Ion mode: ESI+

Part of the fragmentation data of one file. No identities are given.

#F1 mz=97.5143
strong (>30%): 55.9347 56.9425 72.9371
medium (5-30%): 57.9351 90.9475

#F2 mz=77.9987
strong (>30%): 72.9373
medium (5-30%): 75.4962
weak (<5%): 55.9347 71.9405 74.9979

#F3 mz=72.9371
strong (>30%): 55.0546 71.0292 72.9372
medium (5-30%): 61.0106 70.6180
weak (<5%): 63.8294 66.5866

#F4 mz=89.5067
strong (>30%): 87.0040
medium (5-30%): 72.9371 77.9987
weak (<5%): 55.9346 74.9977

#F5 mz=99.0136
strong (>30%): 57.9351
medium (5-30%): 58.0655 69.0426 69.0629
weak (<5%): 69.9618 70.0947

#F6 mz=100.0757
strong (>30%): 51.4491 71.0741

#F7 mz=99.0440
strong (>30%): 70.1813
medium (5-30%): 99.0441

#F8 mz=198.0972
strong (>30%): 138.0529 153.0638 181.0588 195.0871
medium (5-30%): 51.9282 64.9346 69.9342 155.0790 195.1028

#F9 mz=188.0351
strong (>30%): 70.0933 142.0497
medium (5-30%): 86.0275 96.0441 111.0570 178.1170 188.0355

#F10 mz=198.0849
strong (>30%): 69.9458 138.0521 195.0872 198.0844
medium (5-30%): 101.0318 118.0125 153.0632 171.9207

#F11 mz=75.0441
strong (>30%): 58.0655 59.0733
medium (5-30%): 57.0339 68.9541
weak (<5%): 75.0440

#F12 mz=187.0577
strong (>30%): 55.9348 68.9685 125.0211 163.9402 187.0577
medium (5-30%): 52.0252 84.0445 90.9479 114.9717 118.9427 128.9517 135.9456 136.9536 147.0583 181.9508
weak (<5%): 86.1121 91.9559

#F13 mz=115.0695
strong (>30%): 70.0650

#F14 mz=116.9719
strong (>30%): 55.9349 72.9373 90.9477 97.0078
medium (5-30%): 71.9296 78.9970 89.9400 107.9505
weak (<5%): 58.0655 59.0730 72.0444 89.9901

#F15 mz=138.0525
strong (>30%): 96.0443 121.0280 132.9581
medium (5-30%): 54.0354 83.9296 91.0342 93.0574 96.9375 98.9843 114.9481 126.1606

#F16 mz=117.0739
strong (>30%): 58.0654 59.0732 70.0652 71.0685
medium (5-30%): 117.0740

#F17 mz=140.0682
strong (>30%): 54.9470 57.9350 98.8970 116.9659
medium (5-30%): 57.9985 70.9416 80.9449 98.9553 116.9728 130.9807

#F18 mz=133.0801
strong (>30%): 69.9673 90.0548 91.0583 133.0798
medium (5-30%): 92.8999 102.0044
weak (<5%): 115.0693

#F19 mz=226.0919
strong (>30%): 69.9520 193.9307 195.9308 196.0452
medium (5-30%): 160.1800 193.9901 194.1183 195.1027 195.1223 195.9127 196.0087 196.1709 213.9225

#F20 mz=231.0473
strong (>30%): 231.0478
medium (5-30%): 193.9305 196.0082 196.0449
weak (<5%): 163.8324 185.0921 194.1174 194.1584 195.1029 195.1741 195.9114 195.9312

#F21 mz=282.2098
strong (>30%): 165.1317
medium (5-30%): 103.0394

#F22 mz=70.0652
strong (>30%): 70.0652
weak (<5%): 68.0496

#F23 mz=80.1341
strong (>30%): 61.0841 62.0920
medium (5-30%): 53.0388 60.0778
weak (<5%): 62.8948

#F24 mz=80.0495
strong (>30%): 62.0891
medium (5-30%): 60.0750 61.0922 69.9632 80.0496

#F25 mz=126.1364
strong (>30%): 80.1312 81.1346
medium (5-30%): 63.1021 69.7120
weak (<5%): 76.9878 118.9071

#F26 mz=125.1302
strong (>30%): 61.0922
medium (5-30%): 64.9161 72.9005
weak (<5%): 58.0036 80.8818 83.9657 117.9652

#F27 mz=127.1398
strong (>30%): 55.0546 55.9347 114.9716
medium (5-30%): 56.9651

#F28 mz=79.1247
strong (>30%): 61.0922 62.0985
medium (5-30%): 62.0890 79.1248

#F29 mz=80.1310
strong (>30%): 62.0889
medium (5-30%): 60.0749 61.0921 63.0925
weak (<5%): 58.0700

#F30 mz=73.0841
strong (>30%): 56.0578 73.0840
medium (5-30%): 55.0545 58.0609 61.0104
weak (<5%): 57.0529

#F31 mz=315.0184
strong (>30%): 142.9819 170.9769 188.9875 215.0028 242.9977
medium (5-30%): 70.0604 168.9975 193.9296 194.9589
weak (<5%): 111.9228 194.1181 195.1031 195.9702 304.0009 315.0190

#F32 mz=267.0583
strong (>30%): 267.0586
medium (5-30%): 59.0315 77.0420 193.9296 194.1177 195.1033 195.1388 195.9122 213.9226
weak (<5%): 61.0112 75.0259 193.9890 194.9412 195.9295

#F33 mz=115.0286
strong (>30%): 71.0259 72.0293 97.0076 98.0086 115.0288
medium (5-30%): 70.0652 98.0215

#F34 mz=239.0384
strong (>30%): 171.9218 194.1179 195.1031 195.9123 196.1704 213.9229
medium (5-30%): 164.0083 193.9302 193.9891 194.0288 194.0481 194.9964 195.1380 195.1734 233.9216 239.0399

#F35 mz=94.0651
strong (>30%): 94.0651
weak (<5%): 53.9394 67.0543 76.1139 77.1200

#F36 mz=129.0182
strong (>30%): 84.0443
medium (5-30%): 55.0546 68.9972

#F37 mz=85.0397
strong (>30%): 69.9573 85.0394
medium (5-30%): 57.9349 62.9052 67.9348 78.9535

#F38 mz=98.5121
strong (>30%): 56.9426 72.9373
medium (5-30%): 55.9347 57.9352 90.9480
weak (<5%): 58.0654 80.9452

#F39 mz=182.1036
strong (>30%): 116.9663 139.9824
medium (5-30%): 80.9452 98.9557 132.9587 137.0461 155.9749 156.9977 177.9565
weak (<5%): 85.0288 113.9641 114.9484 123.0019

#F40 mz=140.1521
strong (>30%): 80.9449 116.9650 116.9731
medium (5-30%): 51.0808 55.9455 57.9350 98.9556 111.9685 129.9786
weak (<5%): 69.0203

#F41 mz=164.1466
strong (>30%): 55.9347 90.9477
medium (5-30%): 59.9224 72.9371 74.9528 78.0376 79.9923 91.9552 118.9428 123.0553 137.0598

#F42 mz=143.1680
strong (>30%): 96.1591 116.9717 117.9795
medium (5-30%): 58.9429 65.8572 68.6594 69.8585 71.6823 75.4956 98.1656
weak (<5%): 106.7929

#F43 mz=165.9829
strong (>30%): 142.9673
medium (5-30%): 83.9300 85.9456
weak (<5%): 101.9409 165.9832

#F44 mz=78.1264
strong (>30%): 69.8087 78.1264
medium (5-30%): 56.9120 59.6599 69.8030 70.4211 72.4754

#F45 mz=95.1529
strong (>30%): 62.0889
medium (5-30%): 61.0825 67.0541 71.0475 82.0517
weak (<5%): 53.9394 67.0292 68.0132

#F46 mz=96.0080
strong (>30%): 55.9348 79.0418 96.0081
medium (5-30%): 62.0890 68.0132

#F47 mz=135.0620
strong (>30%): 79.0542 91.0543 95.0492 107.0487 107.0853

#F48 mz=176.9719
strong (>30%): 149.0237
medium (5-30%): 98.9845 121.1014 166.9462
weak (<5%): 95.0853 107.0855 114.9717 131.0856 159.0806

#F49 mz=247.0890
strong (>30%): 113.0346
weak (<5%): 135.0623

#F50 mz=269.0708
strong (>30%): 269.0708
medium (5-30%): 135.0166 195.0872
weak (<5%): 53.9787 67.8899 69.9720 181.8544 189.0863

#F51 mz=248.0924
strong (>30%): 113.0347
medium (5-30%): 114.0382 194.1166 195.1032 195.9120 213.9214
weak (<5%): 196.1699

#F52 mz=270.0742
strong (>30%): 194.1173 270.0751
medium (5-30%): 163.8912 195.1028 195.1750 195.9118
weak (<5%): 82.9039

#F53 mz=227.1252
strong (>30%): 227.1254
medium (5-30%): 194.1166 195.1033 195.9129 213.9230
weak (<5%): 155.0046 193.9894 195.9285

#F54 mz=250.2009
strong (>30%): 98.9842
medium (5-30%): 194.1177 195.9123
weak (<5%): 213.9206

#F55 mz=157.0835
strong (>30%): 102.0915 157.0842
medium (5-30%): 57.0702

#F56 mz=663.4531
strong (>30%): 57.0702 327.0775 383.1402 439.2029 495.2659 551.3289 607.3907
medium (5-30%): 251.0466 663.4529
weak (<5%): 147.1168 194.1178 195.1226

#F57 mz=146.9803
strong (>30%): 123.9646
medium (5-30%): 64.9277

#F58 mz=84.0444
strong (>30%): 84.0445
medium (5-30%): 56.0498
weak (<5%): 69.9829 70.2856

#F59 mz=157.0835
strong (>30%): 102.0913 157.0834
medium (5-30%): 57.0700

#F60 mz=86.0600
strong (>30%): 58.9379 60.8085 61.9597 69.8563
